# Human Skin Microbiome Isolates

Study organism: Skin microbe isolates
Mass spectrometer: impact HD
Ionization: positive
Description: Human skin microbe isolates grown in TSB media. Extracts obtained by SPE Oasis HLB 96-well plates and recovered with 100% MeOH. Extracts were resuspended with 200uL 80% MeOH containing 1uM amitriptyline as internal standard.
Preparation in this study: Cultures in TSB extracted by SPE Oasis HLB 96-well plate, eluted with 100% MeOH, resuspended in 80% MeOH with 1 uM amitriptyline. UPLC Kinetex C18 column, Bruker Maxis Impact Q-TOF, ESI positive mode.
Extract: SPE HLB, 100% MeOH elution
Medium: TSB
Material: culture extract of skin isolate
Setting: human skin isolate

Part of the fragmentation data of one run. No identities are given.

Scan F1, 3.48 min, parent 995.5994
[995.5984 30]
[881.5364 12]
[880.5333 23]
[797.4578 9]
[753.4746 7]
[752.4738 15]
[700.3917 10]
[699.3911 42]
[698.3892 100]
[682.3923 6]
[584.3259 10]
[583.3229 28]
[455.2612 15]
[342.1718 12]

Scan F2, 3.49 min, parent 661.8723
[583.3232 17]
[496.3107 15]
[455.2593 9]
[397.2378 15]
[360.1832 14]
[342.1732 9]
[263.1248 12]
[246.1011 15]
[245.0977 100]
[244.1139 13]
[229.1382 28]
[120.0530 9]
[86.0631 10]
[70.0294 12]

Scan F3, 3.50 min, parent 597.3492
[593.3654 26]
[583.3229 35]
[497.3127 33]
[496.3102 100]
[455.2604 40]
[397.2381 78]
[342.1718 51]
[298.1645 53]
[297.1759 27]
[242.1344 23]
[227.0861 54]
[226.1020 46]
[116.0420 68]
[86.0635 32]

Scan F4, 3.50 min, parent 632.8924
[518.3096 36]
[517.8077 46]
[504.3129 24]
[503.8103 30]
[461.7660 67]
[461.2642 100]
[447.2663 28]
[412.7355 24]
[404.7199 25]
[398.7390 23]
[231.1536 71]
[211.1257 37]
[183.1285 38]
[86.0634 45]

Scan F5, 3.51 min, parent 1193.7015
[1193.7012 46]
[1079.6405 5]
[1078.6370 9]
[950.5773 6]
[797.4595 7]
[700.3952 9]
[699.3928 39]
[698.3896 100]
[583.3238 16]
[497.3141 5]
[496.3105 19]
[455.2616 7]
[397.2383 15]
[298.1645 6]

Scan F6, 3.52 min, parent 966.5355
[742.4522 3]
[608.3473 3]
[607.3452 9]
[509.2771 6]
[508.2740 21]
[480.2779 5]
[459.2556 3]
[410.2059 3]
[409.2024 15]
[381.2061 5]
[362.1895 3]
[361.1865 22]
[360.1833 100]
[263.1250 14]

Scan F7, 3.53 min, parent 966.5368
[608.3475 3]
[607.3454 9]
[509.2766 6]
[508.2742 21]
[480.2780 5]
[459.2560 3]
[410.2061 3]
[409.2025 14]
[381.2062 5]
[362.1893 3]
[361.1867 22]
[360.1834 100]
[263.1251 13]
[169.1116 2]

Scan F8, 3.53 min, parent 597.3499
[583.3224 74]
[496.3098 100]
[455.2605 64]
[397.2379 76]
[360.1834 78]
[344.1726 43]
[342.1720 79]
[298.1648 52]
[263.1241 36]
[244.1136 38]
[227.0858 77]
[226.1012 50]
[116.0422 80]
[86.0635 35]

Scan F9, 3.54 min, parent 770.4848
[770.4850 5]
[572.3433 5]
[475.2782 5]
[474.2755 31]
[473.2723 100]
[377.2188 3]
[376.2158 13]
[360.1836 4]
[342.1720 4]
[279.1577 4]
[245.1133 6]
[217.1160 3]
[199.1249 8]
[171.1274 4]

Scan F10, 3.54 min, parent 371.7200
[302.1388 24]
[284.1265 66]
[274.1415 16]
[245.1133 19]
[223.1272 20]
[217.1159 30]
[211.1259 22]
[195.1297 20]
[183.1284 65]
[155.0578 100]
[127.0595 48]
[120.0528 19]
[118.0578 19]
[86.0635 41]

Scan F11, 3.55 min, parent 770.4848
[770.4844 4]
[572.3433 5]
[475.2778 5]
[474.2754 30]
[473.2722 100]
[376.2159 13]
[360.1838 5]
[342.1720 4]
[279.1577 5]
[245.1132 6]
[217.1158 3]
[199.1250 8]
[197.1090 3]
[171.1273 4]

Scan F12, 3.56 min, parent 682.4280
[623.8856 28]
[567.8451 41]
[567.3434 50]
[511.3018 55]
[510.8002 78]
[461.2652 32]
[441.3016 54]
[324.2185 29]
[231.1534 100]
[213.1415 45]
[211.1261 64]
[185.1443 88]
[183.1287 47]
[86.0635 49]
